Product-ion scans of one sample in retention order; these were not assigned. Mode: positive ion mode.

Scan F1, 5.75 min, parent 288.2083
m/z|Intensität
128.054|0.05
146.057|0.15
147.067|0.11
158.065|0.05
162.056|0.14
174.062|0.08
175.063|0.69
176.067|0.15
178.052|0.08
183.071|0.04
186.057|0.77
188.069|0.30
189.080|0.11
196.986|0.08
200.066|0.05
202.088|0.16
205.887|0.06
210.088|0.04
237.204|0.06
238.108|0.06
244.135|0.05
286.182|1.00

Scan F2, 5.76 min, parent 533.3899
m/z|Intensität
81.074|0.06
83.087|0.06
93.074|0.06
95.086|0.05
107.088|0.07
111.084|0.04
121.102|0.06
135.117|0.16
143.107|0.05
153.127|0.63
154.133|0.05
163.149|0.52
164.152|0.06
171.137|0.39
172.140|0.06
181.161|1.00
182.166|0.11
199.169|0.40
200.170|0.05

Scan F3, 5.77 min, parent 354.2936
m/z|Intensität
141.078|0.18
159.073|0.35
160.070|0.26
172.075|1.00
183.079|0.30
184.076|0.41
186.085|0.57
187.094|0.22
196.897|0.21
199.094|0.22
215.126|0.30
234.024|0.27
313.217|0.28
325.381|0.17
352.266|0.57

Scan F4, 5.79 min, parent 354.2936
m/z|Intensität
93.074|0.16
158.972|0.21
159.070|0.26
160.077|0.29
172.078|1.00
173.078|0.19
184.073|0.16
198.097|0.18
200.103|0.22
227.181|0.23
228.153|0.23
243.160|0.16
315.150|0.25
336.349|0.16
338.343|0.32
352.266|0.95

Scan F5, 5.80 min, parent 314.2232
m/z|Intensität
72.082|0.49
107.054|0.49
145.050|0.31
146.065|0.38
147.904|0.38
161.044|0.46
168.075|0.51
170.097|0.44
175.066|0.51
182.098|0.28
183.036|0.28
184.073|0.41
186.063|0.32
188.075|1.00
197.085|0.38
198.088|0.47
221.112|0.37
260.063|0.35
272.207|0.72
312.279|0.46

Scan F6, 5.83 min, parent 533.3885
m/z|Intensität
81.068|0.06
95.088|0.06
97.073|0.10
107.088|0.10
109.105|0.08
111.085|0.07
135.120|0.21
153.129|1.00
154.130|0.08
163.150|0.47
164.155|0.06
171.141|0.39
181.161|0.91
182.165|0.14
199.170|0.42
200.170|0.04

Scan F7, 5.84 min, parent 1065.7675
m/z|Intensität
129.059|0.08
135.118|0.10
147.066|0.06
153.131|0.42
163.148|0.22
171.140|1.00
172.143|0.08
181.162|0.70
182.160|0.09
189.152|0.18
190.159|0.04
199.171|0.77
200.174|0.09
217.182|0.32
218.184|0.05
239.093|0.12
275.115|0.04
293.124|0.16
369.307|0.13
370.302|0.07
387.313|0.35
388.320|0.08

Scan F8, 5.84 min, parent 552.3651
m/z|Intensität
83.083|0.10
85.029|0.10
97.102|0.08
111.121|0.13
154.131|0.08
163.151|0.08
169.050|0.18
171.139|0.12
179.023|0.09
181.158|0.19
187.056|0.07
189.140|0.09
211.134|0.69
239.166|0.13
246.032|0.08
286.180|0.08
355.181|0.07
357.189|0.75
358.195|0.07
385.221|0.22
409.294|1.00
511.330|0.10

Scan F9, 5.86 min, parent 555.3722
m/z|Intensität
134.133|0.14
151.100|0.11
199.176|0.11
211.140|0.47
212.135|0.24
229.142|0.09
239.160|0.20
240.174|0.09
266.205|0.13
270.187|0.08
312.260|0.10
354.339|0.08
357.186|0.81
358.199|0.25
369.179|0.09
385.222|0.23
386.210|0.08
409.296|1.00
410.295|0.27
467.268|0.08
498.270|0.10
552.339|0.09

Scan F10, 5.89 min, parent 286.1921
m/z|Intensität
110.075|0.06
146.063|0.23
158.060|0.06
159.068|0.06
162.064|0.09
173.078|0.14
175.063|1.00
176.069|0.17
179.048|0.07
184.081|0.06
186.057|0.77
187.062|0.16
188.071|0.32
189.070|0.10
201.076|0.23
202.086|0.13
214.256|0.07
242.127|0.10
268.163|0.06
282.192|0.06
284.166|0.06
284.327|0.07

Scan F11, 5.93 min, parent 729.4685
m/z|Intensität
164.148|0.10
169.043|0.12
187.056|0.10
249.150|0.10
251.049|0.10
252.157|0.10
273.133|0.08
302.160|0.08
315.105|0.98
316.111|0.23
333.119|0.42
363.176|0.15
374.302|0.10
385.205|0.16
399.282|0.09
431.069|0.08
437.323|1.00
438.328|0.14
439.321|0.10
531.268|0.45
583.383|0.32
584.394|0.17

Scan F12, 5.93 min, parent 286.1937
m/z|Intensität
130.031|0.13
146.064|0.45
147.066|0.14
148.070|0.13
156.083|0.16
163.055|0.09
173.959|0.10
174.059|0.28
175.066|0.89
176.075|0.34
186.058|1.00
187.059|0.20
188.070|0.23
189.060|0.12
196.083|0.13
198.094|0.11
199.083|0.13
200.070|0.15
201.079|0.23
233.235|0.12
253.190|0.15
284.327|0.19

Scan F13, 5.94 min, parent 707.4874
m/z|Intensität
81.068|0.11
83.054|0.11
101.060|0.07
111.081|0.14
125.093|0.09
153.057|0.15
153.130|0.08
159.076|0.08
163.151|0.76
171.143|0.08
181.159|1.00
182.162|0.11
191.178|0.14
192.096|0.07
199.169|0.58
200.175|0.19
209.185|0.11
217.179|0.12
227.202|0.16
239.096|0.09
275.111|0.16
293.125|0.09

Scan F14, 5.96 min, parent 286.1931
m/z|Intensität
92.019|0.10
131.072|0.08
144.084|0.09
146.065|0.20
147.073|0.10
159.095|0.09
160.033|0.10
174.057|0.17
175.064|1.00
176.070|0.13
183.079|0.10
186.057|0.97
187.057|0.31
188.073|0.49
189.078|0.12
199.102|0.13
200.075|0.29
201.083|0.07
202.090|0.08
205.101|0.09
214.088|0.11
259.158|0.08

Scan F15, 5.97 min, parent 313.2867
m/z|Intensität
120.040|0.33
146.060|0.56
171.104|0.72
174.060|0.31
175.082|0.66
177.066|1.00
184.081|0.59
186.058|0.33
188.066|0.74
201.077|0.61

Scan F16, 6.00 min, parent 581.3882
m/z|Intensität
197.039|0.15
207.095|0.17
211.137|0.22
237.144|0.17
239.157|0.38
250.186|0.35
265.168|0.24
284.165|0.26
296.194|0.19
314.209|0.16
339.211|0.27
357.185|0.40
383.191|0.29
385.235|0.14
411.222|0.22
422.312|0.15
435.308|1.00
436.302|0.23
483.285|0.29
516.369|0.14
579.407|0.18

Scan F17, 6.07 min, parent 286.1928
m/z|Intensität
81.074|0.07
144.092|0.04
146.061|0.13
147.076|0.05
159.066|0.05
162.064|0.06
172.081|0.05
174.058|0.12
175.064|1.00
176.059|0.06
186.055|0.73
187.059|0.16
188.072|0.27
198.082|0.09
200.075|0.04
201.077|0.06
202.087|0.08
210.097|0.04
214.087|0.07
284.338|0.13

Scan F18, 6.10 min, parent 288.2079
m/z|Intensität
93.062|0.08
104.048|0.08
118.069|0.08
129.059|0.06
146.060|0.35
147.068|0.25
161.051|0.12
162.056|0.12
174.056|0.13
175.065|0.74
176.067|0.36
186.059|1.00
187.063|0.12
188.072|0.67
189.078|0.18
198.088|0.10
200.075|0.09
202.087|0.07
214.088|0.07
228.110|0.08
240.128|0.15
286.184|0.88

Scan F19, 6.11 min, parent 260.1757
m/z|Intensität
146.067|0.55
147.073|1.00
159.068|0.57
160.074|0.41
175.063|0.90
176.067|0.57
186.062|0.65
189.087|0.47
190.079|0.37
240.138|0.67

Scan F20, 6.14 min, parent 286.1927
m/z|Intensität
95.083|0.06
107.074|0.07
109.101|0.05
146.064|0.06
147.070|0.09
158.065|0.07
171.071|0.04
174.059|0.15
175.064|0.64
176.061|0.08
185.088|0.07
186.055|1.00
187.068|0.05
188.070|0.27
189.070|0.07
200.076|0.08
201.085|0.10
202.091|0.09
214.089|0.05
217.102|0.04
229.116|0.08
268.163|0.07

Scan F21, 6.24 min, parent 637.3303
m/z|Intensität
141.071|0.06
147.118|0.08
148.121|0.06
239.058|0.05
260.987|0.04
337.023|0.33
393.088|0.40
394.093|0.10
469.121|0.08
525.180|0.28
526.188|0.06
581.241|1.00
582.249|0.17

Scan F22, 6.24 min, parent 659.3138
m/z|Intensität
331.225|0.72
391.179|0.55
437.326|0.65
439.194|0.90
551.323|1.00
654.547|0.72

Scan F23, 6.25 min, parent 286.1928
m/z|Intensität
147.068|0.18
158.057|0.08
159.068|0.21
174.055|0.12
175.068|0.41
180.082|0.10
183.062|0.11
186.056|1.00
187.056|0.11
188.072|0.67
189.078|0.10
200.072|0.14
202.092|0.23
211.115|0.10
214.087|0.15
230.144|0.14
242.138|0.09
272.200|0.07
273.209|0.27
284.194|0.05

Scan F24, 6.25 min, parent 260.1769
m/z|Intensität
92.062|0.31
130.082|0.47
147.075|0.35
159.068|0.28
161.044|0.30
175.066|1.00
176.067|0.35
177.067|0.27
186.058|0.27
188.072|0.36
190.167|0.24
202.091|0.21
214.117|0.34
230.111|0.25
247.102|0.27
253.942|0.22

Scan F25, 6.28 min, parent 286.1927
m/z|Intensität
132.044|0.05
146.057|0.13
147.063|0.06
148.075|0.06
149.061|0.08
154.067|0.06
172.073|0.06
175.065|0.44
176.066|0.06
186.057|1.00
187.059|0.14
188.073|0.20
189.081|0.07
198.088|0.09
199.058|0.06
200.104|0.07
202.085|0.08
229.126|0.12
232.175|0.06
272.204|0.07
284.198|0.07
284.306|0.07

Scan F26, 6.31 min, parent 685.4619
m/z|Intensität
290.181|0.90
315.114|1.00
315.295|0.86
462.290|0.76
496.334|0.86
627.259|0.97
681.433|1.00

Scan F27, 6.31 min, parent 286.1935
m/z|Intensität
120.054|0.10
144.053|0.14
146.061|0.10
147.060|0.11
160.082|0.09
174.055|0.12
175.061|0.27
176.064|0.13
186.056|1.00
186.127|0.15
187.059|0.09
188.071|0.48
198.087|0.10
199.075|0.09
200.071|0.10
202.092|0.12
204.107|0.13
214.079|0.11
228.142|0.12
242.156|0.09
258.174|0.13
272.201|0.27

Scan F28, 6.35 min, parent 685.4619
m/z|Intensität
155.066|0.46
244.175|0.89
289.184|0.46
313.352|0.74
351.107|0.48
375.203|0.61
383.141|0.52
383.296|0.52
477.294|0.54
496.278|1.00
552.355|0.46
683.394|0.41

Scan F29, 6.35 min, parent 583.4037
m/z|Intensität
239.167|0.90
267.194|0.36
286.190|0.11
300.191|0.14
301.219|0.14
302.226|0.15
312.259|0.19
314.357|0.13
357.183|0.46
358.189|0.16
368.356|0.40
385.222|0.82
386.226|0.35
394.356|0.18
437.327|1.00
438.331|0.41
450.420|0.15
454.254|0.18
516.342|0.14
540.413|0.12
560.450|0.26
581.360|0.19

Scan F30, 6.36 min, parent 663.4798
m/z|Intensität
148.113|0.09
251.045|0.08
276.164|0.09
291.824|0.08
314.222|0.07
327.076|0.12
329.105|0.08
374.277|0.06
383.139|0.32
384.145|0.12
387.349|0.07
406.310|0.08
409.304|0.10
439.205|0.53
440.214|0.19
495.263|1.00
496.267|0.24
551.330|0.70
552.330|0.17
607.388|0.44
608.405|0.20
661.443|0.08

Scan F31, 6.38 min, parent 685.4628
m/z|Intensität
221.235|0.87
265.259|0.87
269.072|0.73
311.314|0.87
345.221|0.83
355.300|1.00
389.247|0.63
524.544|0.73
683.360|0.67

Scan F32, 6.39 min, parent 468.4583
m/z|Intensität
85.064|0.11
128.112|0.11
191.188|0.10
241.157|0.09
245.222|0.08
246.171|0.08
258.155|0.08
311.293|0.78
312.304|0.17
313.297|0.11
328.325|0.13
329.314|0.15
354.328|0.07
368.355|1.00
369.355|0.27
370.372|0.09
412.379|0.08
413.390|0.08
427.228|0.08
452.477|0.09
465.305|0.08
466.293|0.10

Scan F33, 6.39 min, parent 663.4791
m/z|Intensität
97.108|0.11
251.056|0.05
289.011|0.06
307.106|0.06
327.077|0.22
383.144|0.12
384.145|0.11
385.204|0.06
386.134|0.05
402.141|0.05
439.200|0.53
440.204|0.22
495.267|1.00
496.273|0.16
496.390|0.05
497.267|0.06
519.273|0.05
551.332|0.97
552.336|0.11
553.346|0.08
607.396|0.27
661.456|0.06

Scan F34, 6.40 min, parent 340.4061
m/z|Intensität
174.052|1.00
189.166|0.67
203.135|0.67
296.306|0.53

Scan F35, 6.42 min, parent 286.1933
m/z|Intensität
104.055|0.13
121.062|0.10
130.067|0.11
146.061|0.14
147.068|0.09
158.056|0.11
162.056|0.12
172.081|0.08
175.065|0.82
176.055|0.10
183.070|0.08
184.072|0.12
186.055|1.00
187.061|0.25
188.070|0.38
189.078|0.08
200.072|0.11
202.104|0.09
214.098|0.09
230.120|0.12
268.173|0.13
272.196|0.09

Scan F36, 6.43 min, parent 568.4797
m/z|Intensität
102.089|0.17
123.112|0.08
135.116|0.09
166.155|0.08
199.175|0.07
247.242|0.09
265.248|0.12
266.063|0.07
266.266|0.06
267.005|0.08
270.212|0.09
294.062|0.60
296.075|0.09
311.297|0.40
331.305|0.09
351.191|0.07
368.351|1.00
369.353|0.28
454.227|0.07
523.274|0.08
552.362|0.07
568.476|0.10

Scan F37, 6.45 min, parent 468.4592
m/z|Intensität
102.087|0.07
122.053|0.08
177.117|0.07
184.158|0.11
284.208|0.07
285.262|0.09
288.198|0.07
311.291|0.56
312.303|0.18
326.174|0.08
328.324|0.42
368.353|1.00
369.357|0.32
370.353|0.20
449.430|0.07
465.318|0.06

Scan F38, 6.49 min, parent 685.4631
m/z|Intensität
168.009|1.00
260.206|0.39
288.199|0.36
367.233|0.68
440.206|0.45
441.200|0.50
482.755|0.52
508.479|0.59
551.329|0.52
553.321|0.50
557.437|0.39
608.409|0.34
623.723|0.36
639.340|0.34
640.549|0.46
677.476|0.64
678.455|0.77

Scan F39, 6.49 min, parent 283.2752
m/z|Intensität
79.057|0.16
95.088|0.16
97.101|0.13
106.052|0.08
121.105|0.10
123.087|0.09
130.075|0.09
140.116|0.09
147.084|0.09
149.130|0.18
162.089|0.08
163.113|0.19
180.077|0.08
183.071|0.30
184.067|0.09
186.056|0.38
188.071|0.19
198.093|0.14
199.103|0.11
202.082|0.08
226.100|1.00
227.099|0.10

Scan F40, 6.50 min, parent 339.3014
m/z|Intensität
145.058|0.93
323.223|1.00
324.370|0.70

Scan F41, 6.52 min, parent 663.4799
m/z|Intensität
216.062|0.05
254.909|0.05
289.012|0.13
301.008|0.06
307.023|0.12
307.110|0.08
327.079|0.09
381.296|0.05
383.137|0.43
384.137|0.15
439.203|0.35
440.210|0.29
495.264|1.00
496.270|0.32
497.265|0.08
517.141|0.06
551.333|0.69
552.337|0.19
607.397|0.19
608.403|0.14
609.402|0.08
661.502|0.11

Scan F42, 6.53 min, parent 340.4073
m/z|Intensität
95.084|0.85
146.066|0.72
235.999|1.00
256.264|0.54
282.279|0.51
321.222|0.64

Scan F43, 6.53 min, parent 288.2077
m/z|Intensität
132.045|0.08
146.071|0.14
147.071|0.11
159.077|0.17
174.058|0.15
175.067|0.45
176.070|0.06
186.056|0.58
187.062|0.15
188.056|0.06
189.079|0.07
200.067|0.15
203.090|0.12
208.162|0.07
214.108|0.09
216.099|0.06
285.318|0.08
286.184|1.00
286.304|0.04

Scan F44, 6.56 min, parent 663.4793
m/z|Intensität
188.107|0.05
251.049|0.05
286.190|0.05
306.754|0.05
307.111|0.05
327.080|0.08
366.855|0.04
383.142|0.29
384.145|0.14
439.205|0.74
440.211|0.20
495.267|1.00
496.268|0.19
531.531|0.05
551.325|0.73
552.327|0.33
553.336|0.05
607.397|0.14
608.399|0.16
615.204|0.05
661.488|0.20
663.476|0.07

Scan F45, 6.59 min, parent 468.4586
m/z|Intensität
71.046|0.08
85.067|0.12
98.102|0.09
102.094|0.05
121.104|0.12
123.112|0.08
208.079|0.07
267.266|0.07
268.183|0.06
288.134|0.06
299.077|0.07
311.300|0.52
312.299|0.10
317.110|0.06
328.325|0.21
329.313|0.06
368.174|0.06
368.353|1.00
369.365|0.16
465.339|0.06

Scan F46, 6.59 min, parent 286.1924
m/z|Intensität
130.060|0.15
147.068|0.29
149.131|0.13
174.043|0.14
174.919|0.11
175.065|0.77
184.081|0.11
186.055|1.00
187.056|0.25
188.070|0.13
189.082|0.17
200.071|0.14
201.068|0.14
202.245|0.16
215.097|0.15
217.149|0.15
240.098|0.10
270.149|0.11
271.187|0.11
284.289|0.26

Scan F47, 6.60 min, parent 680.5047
m/z|Intensität
143.107|0.14
159.090|0.08
226.941|0.12
270.149|0.08
383.143|0.18
385.157|0.11
439.204|0.32
440.205|0.17
441.213|0.08
495.029|0.11
495.264|1.00
496.271|0.27
497.259|0.11
551.333|0.56
552.329|0.43
573.304|0.09
607.390|0.67
608.399|0.27
638.324|0.11
663.446|0.17
665.435|0.10
677.326|0.10

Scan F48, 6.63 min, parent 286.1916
m/z|Intensität
116.059|0.24
143.076|0.19
144.084|0.16
146.057|0.19
175.064|0.59
186.057|1.00
188.072|0.36
189.078|0.27
198.070|0.27
201.082|0.25
201.204|0.18
284.313|0.23

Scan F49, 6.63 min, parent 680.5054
m/z|Intensität
190.175|0.09
229.174|0.11
293.339|0.11
307.110|0.10
348.817|0.12
383.139|0.18
384.137|0.11
439.203|0.47
440.203|0.27
495.264|1.00
496.257|0.16
497.268|0.09
551.327|0.74
552.339|0.17
553.329|0.11
580.238|0.07
602.745|0.09
607.396|0.36
608.402|0.27
609.420|0.13
663.455|0.22
664.454|0.07

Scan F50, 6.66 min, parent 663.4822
m/z|Intensität
307.128|0.04
327.082|0.14
328.085|0.04
363.173|0.06
383.141|0.46
384.144|0.12
385.141|0.06
439.208|0.64
440.207|0.18
495.267|1.00
496.269|0.38
497.268|0.09
551.328|0.78
552.334|0.31
553.351|0.06
600.401|0.05
607.396|0.61
608.401|0.14
661.446|0.06

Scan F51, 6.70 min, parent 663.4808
m/z|Intensität
327.081|0.15
328.072|0.04
363.167|0.05
383.142|0.42
384.145|0.10
439.205|0.75
440.212|0.13
442.204|0.04
495.265|1.00
496.270|0.26
497.268|0.08
551.329|0.98
552.333|0.32
553.338|0.07
607.388|0.34
608.387|0.09
609.402|0.05

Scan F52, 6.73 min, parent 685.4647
m/z|Intensität
89.060|0.38
156.186|0.44
368.895|0.41
384.139|0.64
433.427|0.36
440.199|0.62
495.253|0.95
496.252|0.99
497.269|1.00
551.357|0.37
552.318|0.46
553.342|0.55
560.328|0.37
565.303|0.50
608.402|0.54
639.273|0.42
654.739|0.58
665.482|0.50
681.653|0.38
682.409|0.41
682.592|0.49
683.025|0.37

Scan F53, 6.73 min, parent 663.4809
m/z|Intensität
251.047|0.04
307.103|0.05
327.081|0.13
363.171|0.04
383.139|0.35
439.201|0.58
440.203|0.13
495.265|1.00
496.270|0.35
497.271|0.08
551.331|0.77
552.331|0.24
553.332|0.11
607.386|0.43
608.395|0.19

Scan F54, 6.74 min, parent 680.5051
m/z|Intensität
171.120|0.05
252.055|0.05
270.977|0.08
309.168|0.07
311.290|0.08
327.095|0.06
363.102|0.08
383.136|0.15
384.135|0.12
439.206|0.65
495.266|1.00
496.106|0.05
496.271|0.19
551.327|0.75
552.336|0.25
553.348|0.06
583.373|0.05
607.398|0.45
608.387|0.17
652.149|0.06
663.445|0.13
664.452|0.13

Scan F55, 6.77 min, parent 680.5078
m/z|Intensität
93.074|0.10
153.127|0.09
177.117|0.08
252.066|0.07
281.112|0.08
327.084|0.10
383.144|0.39
384.150|0.09
439.202|0.88
440.201|0.14
495.270|1.00
496.271|0.27
497.269|0.10
551.328|0.89
552.327|0.33
553.353|0.16
607.394|0.87
608.391|0.29
609.376|0.08
610.375|0.08
663.438|0.16
664.472|0.14

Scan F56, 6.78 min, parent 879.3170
m/z|Intensität
116.052|0.10
158.963|0.05
172.116|0.38
173.128|0.05
174.110|0.05
214.116|0.09
215.123|0.09
216.108|0.10
216.173|0.07
217.108|0.33
231.079|0.06
286.047|0.09
288.047|0.06
471.108|1.00
472.098|0.11
472.488|0.05
473.105|0.41
474.093|0.05
475.107|0.13
537.320|0.07
577.661|0.09
685.422|0.05

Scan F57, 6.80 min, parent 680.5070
m/z|Intensität
181.162|0.08
195.068|0.06
251.053|0.10
307.115|0.09
327.074|0.09
383.144|0.18
384.149|0.10
407.180|0.06
439.205|0.70
440.203|0.18
495.270|1.00
496.271|0.31
529.373|0.06
551.333|0.54
552.345|0.20
553.337|0.06
607.394|0.56
608.399|0.19
609.387|0.10
626.433|0.08
663.454|0.17
664.460|0.14

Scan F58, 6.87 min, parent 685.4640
m/z|Intensität
212.088|0.54
226.115|0.54
327.084|0.48
354.303|0.58
362.241|0.38
383.136|0.48
440.208|0.46
441.199|0.94
497.280|0.62
552.331|0.66
553.335|0.58
636.103|0.54
665.450|1.00

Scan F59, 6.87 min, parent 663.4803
m/z|Intensität
327.074|0.08
383.138|0.35
384.141|0.07
439.202|0.65
440.205|0.19
495.265|1.00
496.268|0.26
497.266|0.07
551.328|0.77
552.333|0.26
553.329|0.04
607.389|0.29
608.395|0.07
609.389|0.04

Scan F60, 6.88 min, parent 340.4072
m/z|Intensität
95.089|0.30
116.114|0.26
141.093|0.51
190.070|0.27
256.267|1.00
338.326|0.32

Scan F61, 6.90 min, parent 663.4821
m/z|Intensität
307.115|0.05
327.076|0.08
383.142|0.37
384.147|0.12
439.204|0.79
440.207|0.18
495.266|1.00
496.267|0.32
497.264|0.05
551.328|0.94
552.333|0.17
553.338|0.07
607.391|0.27
608.396|0.09

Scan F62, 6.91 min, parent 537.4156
m/z|Intensität
296.349|0.55
297.700|0.55
337.085|1.00
340.299|0.57
369.214|0.55
512.424|0.50

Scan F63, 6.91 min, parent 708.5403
m/z|Intensität
123.112|0.06
239.990|0.10
327.073|0.08
330.227|0.06
363.164|0.08
376.809|0.09
383.136|0.32
419.215|0.06
439.205|0.34
440.211|0.11
494.207|0.07
495.267|1.00
496.271|0.11
497.267|0.08
551.325|0.53
552.338|0.19
554.377|0.09
607.393|0.68
608.396|0.44
609.395|0.06
663.444|0.26
665.473|0.12

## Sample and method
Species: Pseudomonas aeruginosa
Acquired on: microTOF LC
Genotype: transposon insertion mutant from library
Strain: PA14
Extract: ethyl acetate/methanol
Study: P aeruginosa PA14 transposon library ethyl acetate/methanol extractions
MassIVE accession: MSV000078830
